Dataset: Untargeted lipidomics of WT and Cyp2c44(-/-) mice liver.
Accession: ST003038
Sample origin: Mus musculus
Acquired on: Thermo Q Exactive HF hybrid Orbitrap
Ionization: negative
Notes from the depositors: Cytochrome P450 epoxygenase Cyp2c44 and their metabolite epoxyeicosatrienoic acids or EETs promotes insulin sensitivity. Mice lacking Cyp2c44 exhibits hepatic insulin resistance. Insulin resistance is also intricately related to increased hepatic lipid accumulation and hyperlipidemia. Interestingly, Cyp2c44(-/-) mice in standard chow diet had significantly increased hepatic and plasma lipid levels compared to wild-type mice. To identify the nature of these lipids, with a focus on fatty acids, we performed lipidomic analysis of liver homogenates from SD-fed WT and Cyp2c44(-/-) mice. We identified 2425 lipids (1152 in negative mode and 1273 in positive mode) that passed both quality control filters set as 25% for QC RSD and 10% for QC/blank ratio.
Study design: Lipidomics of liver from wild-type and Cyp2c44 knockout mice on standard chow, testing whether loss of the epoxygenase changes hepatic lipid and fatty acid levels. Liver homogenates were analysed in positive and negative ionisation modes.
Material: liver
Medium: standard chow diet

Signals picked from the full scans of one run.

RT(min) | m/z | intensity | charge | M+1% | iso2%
6.63 | 572.4170 | 1.7e5 | - | - | -
6.63 | 978.5214 | 1.5e5 | - | - | -
6.63 | 229.1447 | 1.2e5 | - | - | -
6.65 | 872.5315 | 1.3e6 | 1 | 52 | -
6.65 | 411.3127 | 1.2e6 | 1 | 29 | -
6.65 | 371.2815 | 9.5e5 | - | - | -
6.65 | 433.2817 | 8.4e5 | - | - | -
6.65 | 475.2833 | 8.1e5 | - | - | -
6.65 | 423.2529 | 4.8e5 | - | - | -
6.65 | 744.4471 | 3.7e5 | - | - | -
6.65 | 483.2967 | 3.6e5 | - | - | -
6.65 | 429.1759 | 2.3e5 | - | - | -
6.65 | 469.4270 | 2.0e5 | - | - | -
6.65 | 477.3955 | 1.7e5 | - | - | -
6.65 | 841.5074 | 1.6e5 | - | - | -
6.65 | 241.1449 | 1.0e5 | - | - | -
6.67 | 481.2997 | 1.0e6 | - | - | -
6.67 | 685.5221 | 4.3e5 | - | - | -
6.67 | 632.3936 | 3.1e5 | - | - | -
6.67 | 818.5223 | 2.5e5 | - | - | -
6.67 | 894.5022 | 2.5e5 | 1 | 47 | -
6.69 | 627.3519 | 5.9e5 | 1 | 57 | -
6.69 | 427.3072 | 3.7e5 | - | - | -
6.69 | 684.4283 | 3.6e5 | - | - | -
6.69 | 507.4417 | 2.3e5 | - | - | -
6.71 | 890.4690 | 2.2e5 | - | - | -
6.71 | 411.2768 | 2.1e5 | - | - | -
6.71 | 804.5050 | 1.5e5 | - | - | -
6.72 | 754.4676 | 1.2e6 | 1 | 46 | -
6.72 | 405.1751 | 1.1e6 | - | - | -
6.72 | 351.2550 | 1.0e6 | - | - | -
6.72 | 501.3079 | 9.9e5 | - | - | -
6.72 | 409.3695 | 7.2e5 | - | - | -
6.72 | 644.3939 | 5.9e5 | - | - | -
6.72 | 491.2788 | 5.9e5 | - | - | -
6.72 | 833.4989 | 4.1e5 | - | - | -
6.72 | 523.4731 | 4.1e5 | - | - | -
6.72 | 451.3073 | 3.5e5 | - | - | -
6.72 | 457.2823 | 3.4e5 | - | - | -
6.72 | 545.3992 | 2.8e5 | - | - | -
6.72 | 489.2997 | 2.7e5 | - | - | -
6.72 | 500.3322 | 2.7e5 | - | - | -
6.72 | 649.3946 | 2.6e5 | - | - | -
6.72 | 518.2978 | 2.4e5 | - | - | -
6.72 | 581.5154 | 2.0e5 | - | - | -
6.72 | 493.3170 | 1.9e5 | - | - | -
6.72 | 583.2941 | 1.9e5 | - | - | -
6.72 | 711.5042 | 1.8e5 | - | - | -
6.72 | 505.2942 | 1.6e5 | - | - | -
6.72 | 580.4673 | 1.6e5 | - | - | -
6.72 | 605.4793 | 1.5e5 | - | - | -
6.72 | 950.4870 | 1.5e5 | - | - | -
6.72 | 613.5050 | 1.4e5 | - | - | -
6.72 | 215.1291 | 1.3e5 | - | - | -
6.74 | 325.2758 | 1.1e6 | - | - | -
6.74 | 732.4469 | 6.6e5 | 1 | 40 | -
6.74 | 476.2870 | 3.4e5 | - | - | -
6.74 | 267.2333 | 3.4e5 | - | - | -
6.74 | 722.4628 | 3.2e5 | - | - | -
6.76 | 551.3302 | 1.2e6 | 1 | 34 | -
6.76 | 561.3581 | 9.7e5 | - | - | -
6.76 | 436.3205 | 6.3e5 | - | - | -
6.76 | 784.4784 | 5.8e5 | 1 | 48 | -
6.76 | 656.3940 | 3.2e5 | - | - | -
6.76 | 916.5591 | 2.7e5 | - | - | -
6.76 | 499.3637 | 2.3e5 | - | - | -
6.78 | 578.3482 | 5.5e5 | - | - | -
6.78 | 468.3781 | 1.5e5 | - | - | -
6.80 | 423.3127 | 4.9e5 | - | - | -
6.80 | 451.3437 | 1.4e5 | - | - | -
6.82 | 439.3800 | 1.1e6 | 1 | 30 | -
6.82 | 577.3456 | 7.7e5 | - | - | -
6.82 | 760.4783 | 7.7e5 | - | - | -
6.82 | 477.3052 | 7.3e5 | - | - | -
6.82 | 587.3743 | 6.0e5 | - | - | -
6.82 | 721.3604 | 3.5e5 | - | - | -
6.82 | 407.3183 | 1.4e5 | - | - | -
6.84 | 491.4114 | 9.1e5 | 1 | 29 | -
6.84 | 918.5745 | 5.6e5 | 1 | 49 | -
6.84 | 553.4846 | 5.0e5 | 1 | 37 | -
6.84 | 453.3231 | 4.6e5 | - | - | -
6.84 | 497.3130 | 4.0e5 | - | - | -
6.84 | 537.3054 | 3.3e5 | - | - | -
6.84 | 826.5264 | 2.0e5 | - | - | -
6.84 | 471.2579 | 1.9e5 | - | - | -
6.84 | 439.3440 | 1.8e5 | - | - | -
6.84 | 889.5075 | 1.8e5 | - | - | -
6.84 | 511.3645 | 1.7e5 | - | - | -
6.84 | 540.4725 | 1.5e5 | - | - | -
6.84 | 671.3925 | 1.5e5 | - | - | -
6.84 | 229.1448 | 1.4e5 | - | - | -
6.84 | 415.3078 | 1.2e5 | - | - | -
6.84 | 569.2945 | 1.2e5 | - | - | -
6.84 | 584.4604 | 1.2e5 | - | - | -
6.84 | 241.1450 | 1.2e5 | - | - | -
6.84 | 259.1553 | 1.1e5 | - | - | -
6.86 | 931.5204 | 1.4e6 | 1 | 50 | -
6.86 | 479.4113 | 1.3e6 | 1 | 34 | -
6.86 | 327.2550 | 8.1e5 | - | - | -
6.86 | 642.3784 | 4.3e5 | - | - | -
6.86 | 502.3032 | 2.9e5 | - | - | -
6.86 | 654.5395 | 1.4e5 | - | - | -
6.86 | 857.4995 | 1.3e5 | - | - | -
6.88 | 463.2905 | 6.0e5 | - | - | -
6.88 | 878.5127 | 1.4e5 | - | - | -
6.88 | 271.1919 | 1.1e5 | - | - | -
6.90 | 607.4222 | 1.4e5 | - | - | -
6.92 | 463.3439 | 1.4e6 | - | - | -
6.92 | 850.5470 | 1.1e6 | 1 | 51 | 14
6.92 | 914.5412 | 6.9e5 | - | - | -
6.92 | 675.3894 | 5.7e5 | - | - | -
6.92 | 421.3698 | 5.6e5 | - | - | -
6.92 | 431.1914 | 4.7e5 | - | - | -
6.92 | 833.4980 | 4.4e5 | - | - | -
6.92 | 880.5373 | 4.2e5 | 1 | 52 | -
6.92 | 525.3811 | 2.7e5 | - | - | -
6.92 | 822.4936 | 2.2e5 | - | - | -
6.92 | 920.5867 | 2.0e5 | - | - | -
6.92 | 655.4000 | 2.0e5 | - | - | -
6.92 | 897.5363 | 1.7e5 | - | - | -
6.92 | 800.5131 | 1.6e5 | - | - | -
6.92 | 698.4143 | 1.5e5 | - | - | -
6.92 | 524.4766 | 1.5e5 | - | - | -
6.92 | 903.5859 | 1.3e5 | - | - | -
6.92 | 556.4670 | 1.3e5 | - | - | -
6.94 | 774.4937 | 7.7e5 | - | - | -
6.94 | 925.5684 | 1.4e5 | - | - | -
6.94 | 274.1017 | 1.1e5 | - | - | -
6.96 | 459.3619 | 3.4e5 | - | - | -
6.96 | 816.5034 | 2.4e5 | - | - | -
6.98 | 682.4085 | 5.0e5 | - | - | -
7.00 | 425.4026 | 1.1e6 | 1 | 35 | -
7.00 | 722.5037 | 8.7e5 | - | - | -
7.00 | 890.5469 | 8.4e5 | 1 | 54 | -
7.00 | 664.4564 | 8.0e5 | 1 | 57 | -
7.00 | 861.5710 | 6.6e5 | - | - | -
7.00 | 735.3763 | 6.1e5 | - | - | -
7.00 | 635.4527 | 5.5e5 | - | - | -
7.00 | 395.2810 | 5.4e5 | - | - | -
7.00 | 672.4251 | 3.0e5 | - | - | -
7.01 | 477.3434 | 1.4e6 | - | - | -
7.01 | 497.4222 | 9.6e5 | 1 | 36 | -
7.01 | 610.3902 | 9.1e5 | - | - | -
7.01 | 595.4942 | 9.1e5 | - | - | -
7.01 | 818.5233 | 8.7e5 | 1 | 44 | -
7.01 | 439.3072 | 7.7e5 | - | - | -
7.01 | 505.4271 | 7.7e5 | - | - | -
7.01 | 451.3799 | 7.4e5 | - | - | -
7.01 | 479.3378 | 6.4e5 | - | - | -
7.01 | 625.5047 | 5.8e5 | - | - | -
7.01 | 756.4822 | 5.3e5 | 1 | 61 | -
7.01 | 483.4432 | 4.6e5 | - | - | -
7.01 | 569.4793 | 4.5e5 | - | - | -
7.01 | 473.3639 | 3.7e5 | - | - | -
7.01 | 563.4672 | 3.7e5 | - | - | -
7.01 | 679.5516 | 3.6e5 | - | - | -
7.01 | 379.2862 | 3.3e5 | - | - | -
7.01 | 633.4373 | 3.1e5 | - | - | -
7.01 | 887.5119 | 3.1e5 | - | - | -
7.01 | 509.3125 | 2.9e5 | - | - | -
7.01 | 721.5630 | 2.5e5 | - | - | -
7.01 | 762.4961 | 2.4e5 | - | - | -
7.01 | 697.4185 | 2.1e5 | - | - | -
7.01 | 593.5143 | 1.9e5 | - | - | -
7.01 | 936.5495 | 1.8e5 | - | - | -
7.01 | 619.4943 | 1.8e5 | - | - | -
7.03 | 792.4827 | 9.1e5 | 1 | 51 | -
7.03 | 450.3362 | 8.5e5 | - | - | -
7.03 | 852.5038 | 8.3e5 | 1 | 52 | -
7.03 | 403.2861 | 7.8e5 | - | - | -
7.03 | 521.4577 | 6.4e5 | - | - | -
7.03 | 908.5676 | 4.5e5 | 1 | 55 | -
7.03 | 949.5683 | 3.6e5 | 1 | 72 | -
7.03 | 575.4682 | 3.3e5 | - | - | -
7.03 | 772.4770 | 3.0e5 | - | - | -
7.03 | 889.5089 | 3.0e5 | - | - | -
7.03 | 375.2031 | 3.0e5 | - | - | -
7.03 | 858.5149 | 2.6e5 | - | - | -
7.03 | 475.2189 | 2.2e5 | - | - | -
7.03 | 441.3592 | 1.9e5 | - | - | -
7.05 | 862.5096 | 1.0e6 | 1 | 52 | -
7.05 | 535.4375 | 9.8e5 | 1 | 41 | -
7.05 | 622.4092 | 9.2e5 | - | - | -
7.05 | 229.1083 | 7.8e5 | - | - | -
7.05 | 872.5303 | 7.7e5 | - | - | -
7.05 | 313.2757 | 5.1e5 | - | - | -
7.05 | 367.3220 | 5.0e5 | - | - | -
7.05 | 824.5101 | 4.7e5 | - | - | -
7.05 | 699.4332 | 4.6e5 | - | - | -
7.05 | 411.3488 | 4.0e5 | - | - | -
7.05 | 437.3643 | 3.5e5 | - | - | -
7.05 | 621.5100 | 3.4e5 | - | - | -
7.05 | 651.4098 | 3.4e5 | - | - | -
7.05 | 365.3065 | 2.8e5 | - | - | -
7.05 | 477.2347 | 2.8e5 | - | - | -
7.05 | 798.4920 | 2.7e5 | - | - | -
7.05 | 765.5904 | 2.5e5 | - | - | -
7.05 | 391.1619 | 2.4e5 | - | - | -
7.06 | 854.5193 | 1.3e6 | 1 | 44 | -
7.06 | 635.4166 | 1.2e6 | 1 | 32 | -
7.06 | 609.5096 | 1.1e6 | 1 | 45 | -
7.06 | 826.5253 | 1.0e6 | 1 | 54 | -
7.06 | 507.4424 | 8.8e5 | 1 | 36 | -
7.06 | 681.4233 | 8.3e5 | 1 | 36 | -
7.06 | 577.4836 | 8.1e5 | 1 | 39 | -
7.06 | 587.4320 | 8.1e5 | 1 | 35 | -
7.06 | 667.4417 | 8.0e5 | - | - | -
7.06 | 881.4982 | 7.8e5 | 1 | 77 | -
7.06 | 552.4721 | 7.8e5 | - | - | -
7.06 | 835.5126 | 7.7e5 | - | - | -
7.06 | 581.4790 | 7.5e5 | - | - | -
7.06 | 683.4373 | 7.4e5 | - | - | -
7.06 | 607.4945 | 7.4e5 | 1 | 49 | -
7.06 | 649.4324 | 7.1e5 | 1 | 47 | -
7.06 | 579.4994 | 6.2e5 | - | - | -
7.06 | 651.5206 | 6.1e5 | 1 | 53 | -
7.06 | 393.2655 | 5.9e5 | - | - | -
7.06 | 512.4415 | 5.9e5 | - | - | -
7.06 | 651.4475 | 5.8e5 | 1 | 46 | -
7.06 | 403.1981 | 5.8e5 | - | - | -
7.06 | 421.2968 | 5.7e5 | - | - | -
7.06 | 331.1406 | 5.7e5 | - | - | -
7.06 | 329.1613 | 5.4e5 | - | - | -
7.06 | 265.1481 | 5.4e5 | - | - | -
7.06 | 375.1669 | 5.4e5 | - | - | -
7.06 | 345.1561 | 5.3e5 | - | - | -
7.06 | 419.1932 | 5.1e5 | - | - | -
7.06 | 665.5358 | 5.1e5 | 1 | 52 | -
7.06 | 637.5048 | 4.9e5 | - | - | -
7.06 | 417.2867 | 4.8e5 | - | - | -
7.06 | 667.5152 | 4.8e5 | - | - | -
7.06 | 425.3650 | 4.6e5 | - | - | -
7.06 | 635.5247 | 4.6e5 | - | - | -
7.06 | 667.5508 | 4.5e5 | - | - | -
7.06 | 653.5352 | 4.3e5 | - | - | -
7.06 | 357.1559 | 4.3e5 | - | - | -
7.06 | 387.2033 | 4.3e5 | - | - | -
7.06 | 822.4892 | 4.2e5 | 1 | 53 | -
7.06 | 549.4530 | 4.2e5 | - | - | -
7.06 | 483.3330 | 4.2e5 | - | - | -
7.06 | 389.1829 | 4.1e5 | - | - | -
7.06 | 433.2085 | 4.0e5 | - | - | -
7.06 | 709.5625 | 3.9e5 | - | - | -
7.06 | 457.3178 | 3.7e5 | - | - | -
7.06 | 373.1876 | 3.6e5 | - | - | -
7.06 | 387.1670 | 3.6e5 | - | - | -
7.06 | 317.1611 | 3.5e5 | - | - | -
7.06 | 669.5306 | 3.4e5 | - | - | -
7.06 | 347.1354 | 3.4e5 | - | - | -
7.06 | 663.5207 | 3.3e5 | - | - | -
7.06 | 431.2291 | 3.2e5 | - | - | -
7.06 | 725.5574 | 3.1e5 | - | - | -
7.06 | 429.2865 | 3.1e5 | - | - | -
7.06 | 417.2139 | 3.1e5 | - | - | -
7.06 | 423.3509 | 2.9e5 | - | - | -
7.06 | 403.1617 | 2.9e5 | - | - | -
7.06 | 848.5664 | 2.9e5 | - | - | -
7.06 | 377.1827 | 2.8e5 | - | - | -
7.06 | 777.4907 | 2.8e5 | - | - | -
7.06 | 339.2910 | 2.8e5 | - | - | -
7.06 | 333.1201 | 2.6e5 | - | - | -
7.06 | 415.1982 | 2.6e5 | - | - | -
7.06 | 695.5468 | 2.6e5 | - | - | -
7.06 | 868.5340 | 2.6e5 | - | - | -
7.06 | 461.2401 | 2.6e5 | - | - | -
7.06 | 626.5083 | 2.6e5 | - | - | -
7.06 | 447.2244 | 2.6e5 | - | - | -
7.06 | 707.5470 | 2.5e5 | - | - | -
7.06 | 691.5523 | 2.5e5 | - | - | -
7.06 | 739.5736 | 2.5e5 | - | - | -
7.06 | 391.1983 | 2.5e5 | - | - | -
7.06 | 737.5573 | 2.5e5 | - | - | -
7.06 | 311.1511 | 2.5e5 | - | - | -
7.06 | 653.4274 | 2.4e5 | - | - | -
7.06 | 419.2295 | 2.4e5 | - | - | -
7.06 | 353.3069 | 2.3e5 | - | - | -
7.06 | 405.1774 | 2.3e5 | - | - | -
7.06 | 683.5438 | 2.2e5 | - | - | -
7.06 | 633.5108 | 2.2e5 | - | - | -
7.06 | 499.3284 | 2.2e5 | - | - | -
7.06 | 275.1503 | 2.1e5 | - | - | -
7.06 | 361.1874 | 1.9e5 | - | - | -
7.08 | 744.4830 | 1.4e6 | 1 | 44 | -
7.08 | 601.4116 | 1.3e6 | - | - | -
7.08 | 770.4984 | 1.3e6 | 1 | 49 | -
7.08 | 565.4836 | 1.3e6 | 1 | 35 | -
7.08 | 525.4532 | 1.1e6 | 1 | 42 | -
7.08 | 802.4928 | 7.5e5 | 1 | 55 | -
7.08 | 856.5360 | 7.0e5 | 1 | 51 | -
7.08 | 475.3273 | 6.2e5 | - | - | -
7.08 | 667.4786 | 4.7e5 | - | - | -
7.08 | 377.2734 | 4.7e5 | - | - | -
7.08 | 555.4633 | 4.7e5 | - | - | -
7.08 | 311.1695 | 4.6e5 | - | - | -
7.08 | 381.3381 | 4.2e5 | - | - | -
7.08 | 365.2702 | 3.6e5 | - | - | -
7.08 | 920.5892 | 3.4e5 | - | - | -
7.08 | 639.5190 | 3.1e5 | - | - | -
7.08 | 597.5095 | 2.8e5 | - | - | -
7.08 | 293.1792 | 2.6e5 | - | - | -
7.08 | 465.3947 | 2.5e5 | - | - | -
7.08 | 493.3541 | 2.1e5 | - | - | -
7.09 | 491.3206 | 1.3e6 | - | - | -
7.09 | 787.4564 | 1.1e6 | - | - | -
7.09 | 497.4584 | 9.3e5 | 1 | 34 | -
7.09 | 730.4669 | 5.9e5 | - | - | -
7.09 | 866.5163 | 5.6e5 | 1 | 50 | -
7.09 | 849.5144 | 3.6e5 | - | - | -
7.11 | 403.3072 | 1.2e6 | - | - | -
7.11 | 663.4114 | 1.2e6 | 1 | 44 | -
7.11 | 896.5292 | 1.1e6 | 1 | 44 | -
7.11 | 623.4153 | 9.8e5 | - | - | -
7.11 | 842.5181 | 9.1e5 | 1 | 43 | 27
7.11 | 805.5239 | 6.4e5 | - | - | -
7.11 | 325.1850 | 4.5e5 | - | - | -
7.11 | 397.2962 | 3.7e5 | - | - | -
7.11 | 637.4309 | 3.7e5 | - | - | -
7.11 | 497.3496 | 3.7e5 | - | - | -
7.11 | 670.4095 | 3.4e5 | - | - | -
7.11 | 843.5612 | 3.2e5 | - | - | -
7.11 | 848.5116 | 2.8e5 | - | - | -
7.13 | 823.6169 | 8.1e5 | 1 | 60 | -
7.13 | 533.2916 | 7.9e5 | - | - | -
7.13 | 1083.7165 | 6.3e5 | - | - | -
7.13 | 873.5142 | 6.2e5 | - | - | -
7.13 | 924.5633 | 4.3e5 | 1 | 59 | -
7.13 | 922.5340 | 4.0e5 | - | - | -
7.13 | 893.5396 | 4.0e5 | - | - | -
7.15 | 900.5644 | 8.0e5 | 1 | 54 | -
7.15 | 734.5044 | 8.0e5 | 1 | 55 | -
7.15 | 1085.7272 | 4.9e5 | - | - | -
7.15 | 736.4581 | 4.7e5 | 1 | 54 | -
7.15 | 534.3573 | 3.7e5 | - | - | -
7.15 | 870.5516 | 2.7e5 | - | - | -
7.17 | 738.4727 | 1.3e6 | 1 | 49 | -
7.17 | 949.5292 | 9.8e5 | 1 | 59 | -
7.17 | 864.4932 | 7.6e5 | 1 | 33 | -
7.17 | 818.5192 | 3.3e5 | 1 | 62 | -
7.19 | 307.2651 | 1.1e6 | - | - | -
7.19 | 439.4165 | 8.0e5 | 1 | 31 | -
7.19 | 214.9692 | 7.8e5 | - | - | -
7.19 | 764.4882 | 7.1e5 | 1 | 46 | -
7.19 | 800.5105 | 5.0e5 | 1 | 56 | -
7.19 | 981.5203 | 4.9e5 | 1 | 42 | -
7.19 | 639.4049 | 4.5e5 | 1 | 48 | -
7.19 | 768.4825 | 3.9e5 | 1 | 39 | -
7.19 | 761.4960 | 3.2e5 | - | - | -
7.19 | 946.5306 | 2.8e5 | - | - | -
7.19 | 473.3773 | 2.5e5 | - | - | -
7.19 | 247.0826 | 2.0e5 | - | - | -
7.19 | 202.9514 | 1.9e5 | - | - | -
7.19 | 329.1252 | 1.6e5 | - | - | -
7.19 | 725.5575 | 1.5e5 | - | - | -
7.21 | 808.4775 | 1.4e6 | 1 | 47 | -
7.21 | 877.5089 | 1.4e6 | 1 | 51 | 15
7.21 | 451.3259 | 7.9e5 | 1 | 32 | -
7.21 | 606.4412 | 4.4e5 | - | - | -
7.21 | 784.5155 | 1.8e5 | - | - | -
7.21 | 697.4536 | 1.4e5 | - | - | -
7.23 | 931.5188 | 1.3e6 | 1 | 51 | -
7.23 | 915.5238 | 6.8e5 | 1 | 51 | -
7.23 | 805.5224 | 6.2e5 | - | - | -
7.23 | 780.4831 | 5.9e5 | 1 | 44 | -
7.23 | 693.4948 | 5.8e5 | 1 | 41 | -
7.23 | 904.5917 | 3.5e5 | 1 | 50 | -
7.23 | 489.3584 | 2.5e5 | - | - | -
7.23 | 709.4902 | 2.1e5 | - | - | -
7.23 | 891.5196 | 2.0e5 | - | - | -
7.23 | 295.2285 | 1.9e5 | - | - | -
7.23 | 549.4897 | 1.5e5 | - | - | -
7.23 | 849.5708 | 1.5e5 | - | - | -
7.24 | 782.4984 | 6.1e5 | 1 | 38 | -
7.24 | 804.5113 | 6.0e5 | - | - | -
7.24 | 875.4887 | 5.5e5 | 1 | 46 | -
7.24 | 899.5323 | 4.6e5 | - | - | -
7.24 | 828.5426 | 3.5e5 | 1 | 47 | -
7.24 | 712.4575 | 2.3e5 | - | - | -
7.24 | 682.5341 | 1.2e5 | - | - | -
7.24 | 325.2028 | 1.1e5 | - | - | -
7.26 | 732.4253 | 4.7e5 | - | - | -
7.26 | 539.3597 | 4.6e5 | - | - | -
7.26 | 565.5203 | 3.7e5 | - | - | -
7.26 | 243.1604 | 1.9e5 | - | - | -
7.26 | 636.5292 | 1.8e5 | - | - | -
7.26 | 439.3428 | 1.6e5 | - | - | -
7.26 | 765.5893 | 1.6e5 | - | - | -
7.26 | 299.1872 | 1.5e5 | - | - | -
7.26 | 215.1289 | 1.5e5 | - | - | -
7.26 | 255.1241 | 1.3e5 | - | - | -
7.26 | 313.1667 | 1.3e5 | - | - | -
7.26 | 331.1771 | 1.3e5 | - | - | -
7.26 | 677.5366 | 1.3e5 | - | - | -
7.26 | 371.1719 | 1.3e5 | - | - | -
7.26 | 231.1239 | 1.1e5 | - | - | -
7.28 | 574.4147 | 1.0e6 | 1 | 38 | -
7.28 | 369.3381 | 8.4e5 | 1 | 28 | -
7.28 | 587.4458 | 6.2e5 | - | - | -
7.28 | 623.5256 | 5.0e5 | 1 | 42 | -
7.28 | 666.4335 | 4.9e5 | - | - | -
7.28 | 835.5140 | 4.4e5 | - | - | -
